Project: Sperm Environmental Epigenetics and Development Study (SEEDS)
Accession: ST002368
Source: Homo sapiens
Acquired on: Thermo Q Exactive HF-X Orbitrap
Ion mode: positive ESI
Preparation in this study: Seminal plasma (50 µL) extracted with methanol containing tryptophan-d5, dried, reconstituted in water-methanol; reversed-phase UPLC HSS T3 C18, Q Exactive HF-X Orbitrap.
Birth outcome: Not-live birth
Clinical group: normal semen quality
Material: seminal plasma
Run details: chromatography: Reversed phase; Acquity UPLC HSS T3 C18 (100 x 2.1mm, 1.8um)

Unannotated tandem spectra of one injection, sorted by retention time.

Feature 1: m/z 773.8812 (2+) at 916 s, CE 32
374.7295 (9), 405.8775 (14), 435.9227 (13), 437.9205 (10), 439.9164 (50), 440.9198 (12), 453.9189 (10), 582.8876 (9), 584.9083 (27), 594.8977 (11), 596.9000 (19), 598.8929 (100), 599.8962 (29), 612.8919 (17), 743.8857 (11), 755.8694 (11), 757.8632 (43), 758.8610 (13), 771.8623 (13), 916.8578 (34), 917.8331 (15), 1075.8099 (9)

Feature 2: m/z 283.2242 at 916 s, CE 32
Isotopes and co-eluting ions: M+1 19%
55.0544 (1), 57.0701 (1), 69.0699 (1), 71.0489 (1), 80.9474 (1), 81.0698 (1), 83.0848 (1), 84.9589 (1), 89.0593 (1), 95.0849 (1), 97.1009 (1), 109.1008 (1), 123.1157 (1), 135.1172 (1), 149.1319 (1), 163.1459 (1), 265.2514 (1), 269.8909 (1), 283.2224 (100)

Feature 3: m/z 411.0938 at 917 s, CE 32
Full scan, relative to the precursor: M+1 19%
80.9476 (8), 103.9602 (4), 327.8348 (4), 411.0935 (100)

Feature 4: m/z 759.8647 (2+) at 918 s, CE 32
291.8053 (7), 303.8050 (5), 307.7998 (5), 397.9045 (5), 405.8738 (12), 423.8860 (5), 435.9198 (11), 437.9182 (5), 439.9160 (23), 440.9149 (5), 453.9284 (11), 538.8705 (5), 556.8826 (5), 584.8994 (7), 596.8973 (16), 597.9045 (9), 598.8908 (100), 599.8922 (30), 600.8919 (7), 612.8931 (5), 757.8660 (18), 920.8401 (11)

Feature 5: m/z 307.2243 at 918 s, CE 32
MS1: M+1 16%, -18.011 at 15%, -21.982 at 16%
67.9340 (2), 80.9466 (5), 163.8936 (2), 202.8702 (6), 203.8704 (4), 204.8706 (4), 206.8879 (3), 217.7573 (2), 218.8646 (4), 219.8654 (2), 220.8773 (11), 220.9256 (2), 221.8789 (3), 222.8818 (5), 265.1734 (5), 278.8455 (7), 307.2200 (100)

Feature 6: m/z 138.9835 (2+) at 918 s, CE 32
51.3666 (84), 108.8595 (100)

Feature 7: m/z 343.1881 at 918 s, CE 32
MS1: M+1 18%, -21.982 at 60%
57.0697 (3), 80.9477 (4), 148.8248 (3), 240.2293 (6), 255.1325 (3), 283.2625 (3), 294.9581 (3), 324.3577 (3), 343.1907 (100)

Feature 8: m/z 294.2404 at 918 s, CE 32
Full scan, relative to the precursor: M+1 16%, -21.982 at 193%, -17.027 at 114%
72.9370 (5), 80.9486 (5), 84.9607 (5), 150.9682 (4), 190.8747 (6), 192.9111 (3), 203.8742 (5), 208.8833 (10), 220.8784 (4), 221.8843 (7), 226.8943 (4), 236.8793 (9), 248.8154 (6), 248.9033 (7), 250.8949 (14), 254.8910 (6), 265.8250 (9), 266.8210 (21), 268.9045 (8), 280.8445 (4), 280.9106 (5), 294.2425 (100)

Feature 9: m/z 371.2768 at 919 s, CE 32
73.0469 (13), 80.9479 (5), 89.0593 (3), 91.0578 (9), 152.0356 (2), 202.8738 (8), 218.8678 (5), 220.8847 (5), 268.2616 (3), 285.0110 (16), 304.9419 (10), 310.9319 (6), 311.2956 (3), 312.2977 (6), 322.9534 (12), 323.9565 (3), 355.0686 (10), 371.2770 (100)

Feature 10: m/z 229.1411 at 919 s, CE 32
136.9552 (58), 152.9314 (31), 166.9466 (32), 168.9251 (39), 182.9401 (50), 184.9542 (31), 185.0305 (33), 186.9337 (25), 196.9555 (100), 200.9513 (24), 214.9667 (66), 215.0410 (37), 217.9601 (23), 218.8692 (40)

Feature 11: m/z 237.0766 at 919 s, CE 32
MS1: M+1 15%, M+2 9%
73.0464 (10), 74.0472 (9), 80.9472 (11), 91.0567 (10), 99.0798 (26), 100.0744 (11), 105.0335 (8), 149.0574 (13), 179.9666 (11), 195.9124 (13), 197.9272 (19), 205.9897 (18), 208.0696 (23), 223.9947 (11), 224.0641 (100)

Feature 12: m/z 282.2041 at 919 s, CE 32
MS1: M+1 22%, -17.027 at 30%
80.9478 (9), 84.9599 (10), 134.0938 (8), 136.9313 (11), 250.1773 (100), 256.9698 (7), 282.2050 (83)

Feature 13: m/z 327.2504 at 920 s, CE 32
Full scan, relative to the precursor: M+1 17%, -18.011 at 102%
80.9476 (1), 82.9453 (1), 98.9843 (9), 174.9921 (2), 327.2508 (100)

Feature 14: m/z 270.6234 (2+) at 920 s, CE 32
80.9483 (5), 84.9600 (6), 136.9310 (23), 154.9427 (13), 183.9127 (6), 192.9583 (10), 210.9314 (30), 210.9712 (10), 213.9571 (7), 218.8907 (5), 224.9548 (12), 228.9452 (9), 238.9669 (6), 241.9606 (5), 255.9701 (8), 343.1949 (62), 344.1973 (11), 423.1611 (7), 479.1864 (100), 480.1922 (24), 497.1967 (16), 498.1964 (6)

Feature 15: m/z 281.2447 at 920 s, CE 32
57.0701 (4), 67.0539 (3), 79.0540 (3), 80.9484 (7), 81.0699 (7), 82.9456 (5), 93.0693 (6), 95.0859 (9), 97.1014 (3), 99.0448 (4), 109.1025 (5), 165.0912 (7), 175.1130 (3), 180.8880 (5), 192.9180 (3), 208.8830 (10), 217.9541 (6), 226.8873 (5), 234.9267 (4), 237.0105 (5), 238.8954 (4), 281.2457 (100)

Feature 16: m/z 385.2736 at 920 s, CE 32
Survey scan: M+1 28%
55.0545 (8), 57.0338 (9), 67.0544 (46), 69.0699 (8), 79.0543 (46), 81.0699 (34), 91.0543 (50), 93.0700 (43), 95.0856 (26), 105.0700 (30), 107.0857 (19), 117.0701 (19), 119.0856 (28), 121.1012 (13), 129.0701 (8), 131.0857 (25), 133.1012 (17), 143.0864 (8), 145.1013 (16), 147.1171 (10), 159.1181 (9), 385.2770 (100)

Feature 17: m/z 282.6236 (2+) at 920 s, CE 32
69.0702 (5), 81.0702 (7), 83.0848 (5), 89.0596 (8), 95.0858 (10), 109.1016 (5), 121.1011 (5), 135.1172 (6), 136.9312 (14), 154.9418 (10), 192.9560 (6), 210.9675 (12), 228.9791 (5), 247.2446 (7), 250.1776 (48), 251.1858 (5), 268.9842 (5), 300.0636 (7), 367.1948 (56), 368.1982 (11), 503.1870 (100), 504.1859 (22)

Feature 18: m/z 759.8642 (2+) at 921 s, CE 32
291.8063 (6), 303.8055 (5), 307.8005 (5), 397.9070 (6), 405.8730 (13), 423.8826 (5), 435.9215 (11), 437.9219 (5), 439.9156 (24), 440.9189 (5), 453.9270 (11), 538.8682 (6), 584.8976 (8), 596.8978 (18), 597.8972 (9), 598.8908 (100), 599.8912 (31), 600.8926 (7), 612.8942 (5), 757.8672 (19), 920.8388 (11), 921.8196 (5)

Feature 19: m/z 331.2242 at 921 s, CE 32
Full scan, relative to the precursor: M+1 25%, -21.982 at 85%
80.9475 (1), 98.9843 (5), 176.9894 (1), 268.9690 (1), 269.9656 (1), 285.1707 (1), 302.7791 (1), 331.2235 (100)

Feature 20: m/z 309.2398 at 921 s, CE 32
55.9348 (15), 72.9376 (40), 80.9481 (19), 84.9383 (13), 84.9599 (13), 99.0631 (15), 190.8727 (41), 191.8784 (20), 206.8683 (27), 207.8783 (14), 208.8833 (100), 218.8687 (17), 221.1545 (11), 224.8813 (17), 236.8760 (21), 252.8774 (12), 262.8950 (25), 276.9519 (15), 277.2153 (13), 294.9540 (25), 302.7655 (10)

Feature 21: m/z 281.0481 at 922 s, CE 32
57.0700 (35), 69.0702 (53), 80.9478 (67), 81.0696 (52), 83.0858 (43), 85.1009 (34), 95.0857 (100), 107.0866 (36), 109.1013 (74), 123.1173 (29), 147.1177 (37), 165.0910 (78), 180.8877 (46), 208.8838 (59), 245.2275 (36)

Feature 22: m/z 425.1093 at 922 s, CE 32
80.9477 (9), 82.9449 (4), 226.0427 (4), 281.1378 (11), 365.1923 (56), 425.1043 (100)

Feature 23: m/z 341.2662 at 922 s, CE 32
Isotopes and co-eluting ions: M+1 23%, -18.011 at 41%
57.0702 (2), 80.9478 (2), 84.9601 (2), 170.1542 (2), 198.1851 (3), 285.1742 (7), 341.2675 (100)

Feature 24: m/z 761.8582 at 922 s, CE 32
80.9472 (23), 184.0720 (19), 439.9120 (100), 440.9174 (32), 598.8920 (25), 660.4858 (19)

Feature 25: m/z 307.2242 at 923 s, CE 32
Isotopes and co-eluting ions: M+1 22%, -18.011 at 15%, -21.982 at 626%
67.9345 (2), 80.9472 (4), 109.9926 (2), 188.8776 (2), 200.9268 (2), 202.8704 (4), 203.8736 (2), 204.8711 (2), 206.8885 (2), 218.8689 (2), 219.8660 (2), 220.8834 (6), 221.8823 (2), 222.8794 (4), 260.8341 (2), 278.8443 (3), 279.8461 (2), 292.9662 (2), 307.2212 (100)

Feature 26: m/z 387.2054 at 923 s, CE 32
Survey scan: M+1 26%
80.9482 (9), 112.9911 (4), 131.0013 (4), 158.9936 (3), 167.0463 (4), 177.0097 (3), 187.0255 (3), 189.0054 (3), 267.1638 (32), 285.1733 (100), 285.2449 (5), 285.7914 (2), 299.1904 (7), 303.1842 (25), 341.2005 (19), 355.0808 (3), 355.1826 (7), 359.2155 (3), 373.1922 (9)

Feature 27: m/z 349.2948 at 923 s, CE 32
80.9474 (34), 89.0600 (100), 133.0865 (29), 200.8774 (46), 216.8718 (31), 272.9814 (80), 302.8096 (28), 320.9585 (40)

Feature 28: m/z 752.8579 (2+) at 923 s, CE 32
308.8058 (10), 308.9268 (6), 340.1407 (7), 378.7264 (7), 405.8739 (10), 435.9189 (8), 439.9161 (47), 440.9162 (11), 453.9326 (8), 508.8431 (6), 552.8649 (8), 584.8774 (9), 596.8926 (13), 597.9059 (8), 598.8901 (100), 599.8893 (27), 600.8862 (6), 711.8104 (11), 757.8499 (8), 814.7811 (13), 815.6997 (7), 874.8127 (7)

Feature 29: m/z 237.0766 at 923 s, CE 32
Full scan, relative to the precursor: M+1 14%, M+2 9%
73.0462 (12), 80.9475 (21), 99.0796 (26), 149.0589 (14), 179.9153 (12), 179.9641 (9), 193.9763 (12), 195.9125 (13), 197.9282 (21), 205.9897 (25), 208.0690 (30), 224.0639 (100), 226.0811 (12)

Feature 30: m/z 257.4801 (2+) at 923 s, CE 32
80.9478 (100), 81.0707 (22), 82.9450 (34), 84.9600 (25), 95.0858 (16), 132.0139 (27), 140.9055 (17), 145.9680 (28), 175.6942 (17), 180.9620 (18), 187.9357 (19), 196.9587 (24), 197.0120 (19), 197.9576 (34), 200.0148 (40), 227.4530 (44), 228.9249 (16), 230.0244 (32), 236.4573 (24), 242.9386 (45), 243.9374 (42), 244.0506 (23)

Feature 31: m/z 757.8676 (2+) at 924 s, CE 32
291.8069 (7), 303.8061 (8), 307.8051 (8), 405.8711 (15), 435.9238 (11), 439.9130 (26), 453.9305 (13), 584.9028 (11), 594.9021 (21), 596.8967 (39), 597.9031 (12), 598.8915 (100), 599.8942 (26), 612.9042 (20), 743.8779 (8), 753.8717 (7), 755.8707 (11), 757.8625 (47), 771.8641 (8), 915.8530 (7), 916.8466 (39), 917.8397 (18)

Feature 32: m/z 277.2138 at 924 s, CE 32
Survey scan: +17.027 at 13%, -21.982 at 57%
55.9347 (10), 57.0700 (9), 72.9371 (30), 80.9476 (10), 84.9596 (15), 102.9480 (9), 179.1066 (16), 190.8738 (19), 191.8812 (13), 206.8694 (19), 207.8759 (13), 208.8833 (47), 209.8916 (12), 218.8679 (8), 220.8830 (8), 224.8782 (12), 230.9186 (14), 235.1691 (100), 236.8768 (9), 248.8518 (7), 248.9297 (18), 277.2167 (52)

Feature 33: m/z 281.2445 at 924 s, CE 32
57.0705 (5), 69.0697 (4), 75.0790 (3), 80.9481 (7), 81.0705 (6), 84.9603 (5), 85.9315 (4), 95.0860 (8), 97.1011 (5), 109.1015 (9), 121.1008 (6), 133.1000 (5), 165.0914 (5), 175.1493 (4), 180.8895 (10), 208.8831 (6), 224.8802 (4), 226.8913 (6), 238.8946 (7), 245.2274 (6), 267.0725 (6), 281.2472 (100)

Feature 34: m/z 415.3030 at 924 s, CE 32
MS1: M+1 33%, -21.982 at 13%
80.9477 (1), 123.0240 (2), 302.7784 (1), 415.3035 (100)

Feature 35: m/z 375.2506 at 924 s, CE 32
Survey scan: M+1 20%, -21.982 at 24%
80.9477 (2), 82.9450 (1), 84.9595 (1), 177.1543 (1), 221.9701 (1), 248.9154 (1), 249.1122 (1), 250.8130 (1), 257.1487 (1), 343.2141 (1), 361.2315 (1), 375.2506 (100)

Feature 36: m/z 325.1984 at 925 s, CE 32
67.9351 (23), 80.9483 (44), 82.9451 (10), 84.9380 (24), 113.9419 (9), 184.8663 (11), 195.1001 (17), 201.8660 (17), 202.8734 (100), 203.8803 (19), 218.8691 (67), 219.8756 (19), 220.8840 (95), 230.8740 (10), 242.9050 (21), 278.9428 (29), 290.9629 (56), 291.9645 (10), 296.9545 (80), 308.9736 (55), 309.9669 (10), 314.9651 (54)

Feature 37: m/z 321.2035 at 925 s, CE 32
306.9427 (100)

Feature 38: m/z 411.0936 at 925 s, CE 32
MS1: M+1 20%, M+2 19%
57.0700 (7), 71.0849 (8), 80.9481 (10), 85.1009 (6), 89.0594 (5), 411.0927 (100)

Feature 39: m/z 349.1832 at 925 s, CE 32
139.0142 (3), 200.8778 (5), 216.8743 (2), 218.8851 (4), 272.9807 (10), 292.2629 (2), 320.9514 (4), 349.1791 (100)

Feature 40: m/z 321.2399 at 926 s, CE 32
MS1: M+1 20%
321.2406 (100)

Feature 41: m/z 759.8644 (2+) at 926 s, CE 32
291.8057 (6), 307.8012 (5), 397.9058 (5), 405.8748 (11), 423.8838 (5), 435.9220 (11), 437.9177 (5), 439.9160 (25), 440.9164 (5), 453.9290 (10), 538.8637 (5), 556.8842 (5), 584.9009 (6), 596.8972 (16), 597.9031 (9), 598.8912 (100), 599.8923 (32), 600.8916 (7), 612.8912 (5), 757.8660 (19), 920.8385 (11), 921.8426 (5)

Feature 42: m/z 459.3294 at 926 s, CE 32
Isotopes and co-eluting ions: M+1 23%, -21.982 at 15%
51.0337 (2), 51.0388 (3), 80.9477 (3), 353.2541 (1), 459.3306 (100)

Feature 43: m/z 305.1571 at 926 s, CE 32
51.9403 (7), 67.9351 (13), 84.9375 (3), 102.9486 (3), 201.8668 (16), 202.8735 (31), 203.8804 (9), 216.8892 (5), 217.8598 (5), 218.8687 (44), 219.8750 (13), 220.8840 (55), 220.9334 (2), 221.8843 (5), 230.8695 (5), 234.8998 (8), 236.8780 (2), 242.9051 (6), 258.8448 (2), 276.8507 (5), 290.9620 (14), 305.1584 (100)

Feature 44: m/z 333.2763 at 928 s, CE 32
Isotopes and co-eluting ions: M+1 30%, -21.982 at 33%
80.9479 (1), 98.9853 (1), 200.0603 (1), 202.8737 (2), 215.8733 (1), 218.8668 (6), 219.8627 (1), 220.8844 (3), 267.1047 (1), 271.2771 (1), 277.1018 (1), 287.1323 (4), 301.1473 (2), 305.1413 (3), 315.1947 (1), 333.2769 (100)

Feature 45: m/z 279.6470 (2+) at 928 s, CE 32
57.0701 (6), 72.9372 (6), 80.9483 (7), 81.0697 (6), 84.9595 (7), 95.0861 (8), 148.5318 (13), 149.0235 (100), 150.0265 (7), 157.5376 (12), 184.0743 (6), 186.9901 (7), 205.0001 (9), 206.8695 (7), 208.8827 (10), 217.0015 (15), 233.0717 (9), 235.0142 (15), 240.1007 (6), 247.0111 (11), 265.0224 (10), 279.6454 (19)

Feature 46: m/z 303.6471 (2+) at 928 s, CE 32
53.2711 (29), 81.0703 (29), 90.5113 (34), 95.0847 (32), 184.0725 (39), 189.0428 (41), 200.8799 (86), 216.8751 (90), 218.8879 (100), 256.8440 (56), 257.1413 (38), 274.8567 (83), 275.8518 (60), 282.1239 (40), 289.8592 (50), 303.6459 (99), 306.9781 (39)

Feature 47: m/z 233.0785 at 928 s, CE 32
56.9650 (5), 84.9598 (17), 99.0803 (10), 100.9910 (7), 106.9601 (4), 115.0066 (4), 124.9697 (7), 127.0073 (4), 155.0382 (28), 171.0060 (6), 172.9440 (5), 173.0488 (78), 174.9985 (4), 183.0333 (7), 187.0013 (6), 189.0162 (10), 191.0596 (16), 201.0446 (100), 205.0125 (10), 219.0251 (18), 219.0586 (12), 233.0749 (27)

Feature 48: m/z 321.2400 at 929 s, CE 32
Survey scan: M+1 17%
80.3037 (1), 321.2401 (100)

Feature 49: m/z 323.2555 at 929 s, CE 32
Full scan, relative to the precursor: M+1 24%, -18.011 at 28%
55.9346 (1), 72.9373 (4), 80.9474 (1), 84.9374 (3), 102.9485 (1), 144.9960 (1), 190.8729 (5), 191.8801 (2), 200.8739 (1), 202.8717 (2), 206.8671 (4), 207.8753 (1), 208.8834 (12), 209.8862 (2), 218.8665 (4), 220.8849 (2), 224.8792 (3), 234.8608 (1), 248.8779 (2), 290.9261 (2), 308.9351 (10), 323.2560 (100)

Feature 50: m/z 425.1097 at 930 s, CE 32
78.0809 (4), 80.9480 (5), 281.1368 (7), 365.1930 (34), 425.1057 (100)

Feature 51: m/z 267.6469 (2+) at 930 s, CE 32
83.0857 (14), 86.0966 (18), 95.0859 (19), 106.9639 (26), 109.1012 (14), 120.5187 (19), 125.0001 (11), 129.5247 (57), 148.5322 (44), 157.5374 (44), 181.0267 (15), 184.0732 (71), 220.9549 (19), 238.9671 (16), 240.0996 (76), 258.6430 (12), 267.6470 (34), 285.1731 (38), 295.1925 (38), 313.2049 (100), 314.2112 (11), 331.2150 (11)

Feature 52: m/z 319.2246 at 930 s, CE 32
51.9403 (9), 67.9350 (14), 84.9374 (16), 102.9486 (7), 131.9514 (6), 173.0122 (6), 201.8642 (16), 202.8735 (66), 203.8779 (17), 216.8916 (8), 217.8574 (5), 218.8681 (78), 219.8748 (15), 220.8838 (100), 221.8851 (12), 230.8686 (9), 234.9007 (13), 242.9038 (5), 248.8813 (4), 304.9413 (33), 305.9407 (6), 319.2251 (70)

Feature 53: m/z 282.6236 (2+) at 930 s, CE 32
57.0705 (22), 69.0703 (22), 71.0859 (20), 81.0701 (20), 83.0854 (22), 89.0595 (11), 95.0855 (30), 97.0656 (11), 97.1021 (15), 107.0862 (11), 109.1020 (20), 111.1170 (12), 121.1011 (13), 135.1176 (16), 193.5351 (11), 247.2431 (27), 250.1776 (100), 251.1772 (14), 265.2540 (24), 275.6368 (21), 300.0608 (38), 301.0614 (20)

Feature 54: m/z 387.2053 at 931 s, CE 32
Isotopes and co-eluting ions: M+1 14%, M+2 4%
60.0447 (3), 112.9906 (4), 131.0011 (3), 267.1629 (33), 285.1736 (100), 299.1898 (6), 303.1840 (21), 341.1996 (17), 368.3895 (7), 369.3917 (3), 387.2025 (17)

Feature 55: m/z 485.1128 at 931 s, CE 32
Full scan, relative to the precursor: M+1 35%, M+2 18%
53.8978 (3), 57.0703 (1), 71.0861 (1), 80.9477 (2), 89.0598 (2), 121.0642 (2), 133.0851 (1), 485.1127 (100)

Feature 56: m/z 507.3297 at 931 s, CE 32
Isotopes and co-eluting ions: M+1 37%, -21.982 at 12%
58.8986 (1), 80.9475 (1), 80.9813 (1), 111.0416 (1), 126.8405 (1), 127.0372 (2), 155.0684 (2), 171.0639 (2), 213.9552 (1), 381.1861 (1), 421.2163 (3), 507.3302 (100)

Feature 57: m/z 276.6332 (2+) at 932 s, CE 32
57.0698 (8), 71.0851 (7), 72.9369 (24), 80.9478 (12), 84.9375 (12), 106.7492 (7), 179.1064 (11), 190.8728 (25), 191.8805 (10), 203.8785 (8), 206.8664 (18), 207.8797 (8), 208.8828 (69), 218.8681 (9), 224.8789 (11), 230.9203 (17), 235.1690 (100), 236.8754 (10), 244.2350 (11), 248.9315 (11), 262.8898 (8), 382.4911 (7)

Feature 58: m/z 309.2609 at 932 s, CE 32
63.0421 (1), 72.9377 (2), 80.9483 (1), 81.0530 (1), 84.9379 (1), 95.0866 (1), 99.0628 (8), 190.8755 (2), 191.8832 (1), 206.8704 (1), 208.8833 (4), 209.8918 (1), 218.8696 (1), 224.8800 (1), 235.2279 (2), 236.8791 (1), 262.8954 (2), 276.9501 (1), 277.2179 (1), 291.2539 (1), 294.9590 (1), 309.2650 (100)

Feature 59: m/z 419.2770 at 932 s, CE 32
56.9650 (2), 57.0701 (3), 71.0856 (4), 80.9484 (3), 85.1009 (3), 107.0492 (65), 112.9914 (4), 131.0029 (2), 149.0593 (10), 176.9696 (3), 177.0090 (2), 240.0985 (2), 267.1630 (34), 285.1733 (80), 285.2452 (4), 293.1431 (2), 299.1895 (6), 302.7540 (2), 303.1834 (22), 341.2008 (21), 387.2048 (47), 419.2755 (100)

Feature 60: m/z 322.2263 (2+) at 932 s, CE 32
57.0701 (27), 71.0855 (15), 72.9369 (21), 80.9480 (19), 84.9376 (12), 112.0282 (57), 131.0019 (36), 149.0132 (18), 190.8733 (27), 206.8678 (20), 208.8839 (64), 217.1275 (100), 217.6289 (20), 218.8694 (14), 220.8808 (14), 223.0506 (28), 267.1634 (21), 285.1729 (37), 290.9217 (12), 303.1851 (11), 308.9351 (80), 359.2110 (47)
